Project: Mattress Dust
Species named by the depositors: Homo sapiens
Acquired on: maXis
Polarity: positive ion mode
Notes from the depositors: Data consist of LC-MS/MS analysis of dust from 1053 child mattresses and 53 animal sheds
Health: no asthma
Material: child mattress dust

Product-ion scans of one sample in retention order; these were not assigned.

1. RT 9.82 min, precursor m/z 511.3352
strong (>30%): 511.3337
medium (5-30%): 144.0762 377.2217 397.2688 439.2832 455.3101
weak (<5%): 177.1150 188.1053 333.1899 481.2692

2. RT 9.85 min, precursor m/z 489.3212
strong (>30%): 489.3214
medium (5-30%): 177.1106 289.1654 333.1917
weak (<5%): 144.0756 471.3306 481.2653 487.3083

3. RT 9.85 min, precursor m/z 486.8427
strong (>30%): 133.0882 144.0798 166.0888 333.1848 377.2138 481.2552

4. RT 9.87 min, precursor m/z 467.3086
strong (>30%): 467.3084
medium (5-30%): 133.0867 177.1111
weak (<5%): 333.1931

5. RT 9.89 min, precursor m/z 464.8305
strong (>30%): 133.0870 144.0779 177.1125

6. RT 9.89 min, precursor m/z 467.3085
strong (>30%): 467.3089
medium (5-30%): 177.1067 411.2157

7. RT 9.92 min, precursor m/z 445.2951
strong (>30%): 445.2973
medium (5-30%): 311.2927 443.3338

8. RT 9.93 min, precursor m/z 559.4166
strong (>30%): 559.4188

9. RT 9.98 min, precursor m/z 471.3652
strong (>30%): 471.3647

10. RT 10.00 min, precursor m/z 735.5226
strong (>30%): 735.5222

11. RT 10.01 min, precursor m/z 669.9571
strong (>30%): 133.0864 144.0769 166.0905 177.1143 333.1936 377.2160

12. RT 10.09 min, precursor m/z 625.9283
strong (>30%): 283.2625
medium (5-30%): 133.0866 144.0751 284.2659 285.2720 377.2145
weak (<5%): 166.0887 471.3253 623.3759

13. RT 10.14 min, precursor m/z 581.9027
strong (>30%): 283.2621
medium (5-30%): 133.0876 144.0770 177.1122 284.2654 333.1893
weak (<5%): 199.1312 311.2934 368.3483 421.2545

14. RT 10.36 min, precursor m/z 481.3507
strong (>30%): 481.3499

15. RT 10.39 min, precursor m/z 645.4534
strong (>30%): 645.4537
medium (5-30%): 255.2282 643.4318
weak (<5%): 256.2345

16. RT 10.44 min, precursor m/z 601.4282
strong (>30%): 601.4272
medium (5-30%): 599.4105
weak (<5%): 255.2328 373.2162

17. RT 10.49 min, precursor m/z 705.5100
strong (>30%): 705.5087

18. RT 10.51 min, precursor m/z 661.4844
strong (>30%): 661.4846

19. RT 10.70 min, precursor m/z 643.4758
strong (>30%): 643.4772

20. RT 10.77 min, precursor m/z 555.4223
strong (>30%): 555.4213

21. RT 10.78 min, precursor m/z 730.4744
strong (>30%): 730.4764
medium (5-30%): 133.0891 144.0760 166.0857

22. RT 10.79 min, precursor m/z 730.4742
strong (>30%): 730.4738
medium (5-30%): 728.5006
weak (<5%): 144.0774 166.0891 333.1843 421.2413

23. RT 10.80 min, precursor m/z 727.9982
strong (>30%): 133.0874 144.0782 177.1120 210.1171 232.1311

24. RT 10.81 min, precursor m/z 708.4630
strong (>30%): 708.4595
weak (<5%): 133.0867 144.5803 166.0913

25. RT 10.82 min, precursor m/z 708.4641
strong (>30%): 708.4620
medium (5-30%): 133.0860 166.0941
weak (<5%): 144.0757 188.1028 377.2118 705.4431

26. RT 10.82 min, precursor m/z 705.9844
strong (>30%): 133.0860 144.0787 166.0874 177.1120 377.2158

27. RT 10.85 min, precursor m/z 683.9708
strong (>30%): 133.0868 144.0769 166.0896 177.1111 178.1115 210.1151 221.1394 333.1876 377.2220

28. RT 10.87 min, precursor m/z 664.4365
strong (>30%): 664.4360
medium (5-30%): 133.0890
weak (<5%): 144.0747 166.0893 177.1121 210.1157 377.2145 421.2455

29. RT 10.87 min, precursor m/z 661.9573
strong (>30%): 133.0874 144.0774 166.0904 177.1143 465.2624 659.4715
medium (5-30%): 210.1197 377.2130 421.2411 613.3329

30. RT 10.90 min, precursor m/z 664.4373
strong (>30%): 664.4373
weak (<5%): 133.0862 144.0758 166.0891 188.1051 333.1830 377.2133 661.4860

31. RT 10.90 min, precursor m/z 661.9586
strong (>30%): 659.4721
medium (5-30%): 133.0869 144.0765 166.0880 177.1100 188.1018 199.0927

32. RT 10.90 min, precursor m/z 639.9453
strong (>30%): 133.0868 144.0777 166.0908 177.1131 188.1035 377.2173 421.2376

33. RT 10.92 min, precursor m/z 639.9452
strong (>30%): 133.0854 144.0766 155.0982 166.0901 177.1133 188.1018 199.0938 221.1400 333.1886 377.2155

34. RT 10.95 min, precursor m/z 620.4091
strong (>30%): 620.4089
weak (<5%): 133.0879 144.0764 166.0902 177.1133 221.1356 419.2201 421.2408 422.2494 613.3292

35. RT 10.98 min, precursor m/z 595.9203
strong (>30%): 133.0872 144.0751 166.0894 177.1109 188.1017 210.1129 221.1405 265.1615 377.2148 421.2392

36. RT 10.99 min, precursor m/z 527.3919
strong (>30%): 527.3896
weak (<5%): 243.1197

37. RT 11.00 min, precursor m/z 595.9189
strong (>30%): 133.0870 144.0765 166.0896 177.1121

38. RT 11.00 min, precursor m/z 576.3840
strong (>30%): 576.3828
medium (5-30%): 133.0850 166.0912
weak (<5%): 144.0797 177.1151 333.1875 570.3036

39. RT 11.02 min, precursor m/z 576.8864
strong (>30%): 576.8847
medium (5-30%): 133.0847 177.1111 333.1895 421.2345 569.3104

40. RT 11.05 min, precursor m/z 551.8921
strong (>30%): 133.0866 144.0753 177.1104 188.1009 232.1287 289.1611 378.2234 419.2301 421.2385 485.3465

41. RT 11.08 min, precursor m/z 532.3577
strong (>30%): 532.3584
medium (5-30%): 133.0871 144.0794 177.1111 188.1005 377.2142 525.2903 526.3051
weak (<5%): 166.0866 221.1423

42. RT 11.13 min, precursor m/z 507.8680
strong (>30%): 133.0845 144.0784 177.1116 333.1944 481.2584

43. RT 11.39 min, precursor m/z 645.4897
strong (>30%): 645.4910
medium (5-30%): 643.4719

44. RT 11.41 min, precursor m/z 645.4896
strong (>30%): 643.4755 645.4896

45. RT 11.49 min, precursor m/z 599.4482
strong (>30%): 599.4481

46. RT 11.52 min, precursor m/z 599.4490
strong (>30%): 599.4490
weak (<5%): 597.4302

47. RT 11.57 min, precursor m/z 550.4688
strong (>30%): 171.1387 227.2011
medium (5-30%): 133.0863 172.1376 228.2045

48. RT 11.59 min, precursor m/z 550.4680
strong (>30%): 171.1393
medium (5-30%): 172.1410 227.2013 228.2045

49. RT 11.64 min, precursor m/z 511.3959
strong (>30%): 511.3950

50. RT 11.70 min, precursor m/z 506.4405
strong (>30%): 171.1384
medium (5-30%): 172.1409 173.1450 227.2010

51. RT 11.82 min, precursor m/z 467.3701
strong (>30%): 467.3695

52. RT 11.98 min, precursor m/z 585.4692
strong (>30%): 585.4679
medium (5-30%): 583.4519

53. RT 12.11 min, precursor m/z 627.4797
strong (>30%): 627.4793
weak (<5%): 199.1718

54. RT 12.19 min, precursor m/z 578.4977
strong (>30%): 199.1697
medium (5-30%): 171.1395 200.1714
weak (<5%): 201.1740

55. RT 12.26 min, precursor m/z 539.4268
strong (>30%): 539.4278
weak (<5%): 539.3312

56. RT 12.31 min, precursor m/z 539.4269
strong (>30%): 539.4265
medium (5-30%): 538.3710

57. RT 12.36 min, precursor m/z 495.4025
strong (>30%): 495.4013
medium (5-30%): 311.2937
weak (<5%): 312.2997

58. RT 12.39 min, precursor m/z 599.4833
strong (>30%): 599.4840
medium (5-30%): 597.4655
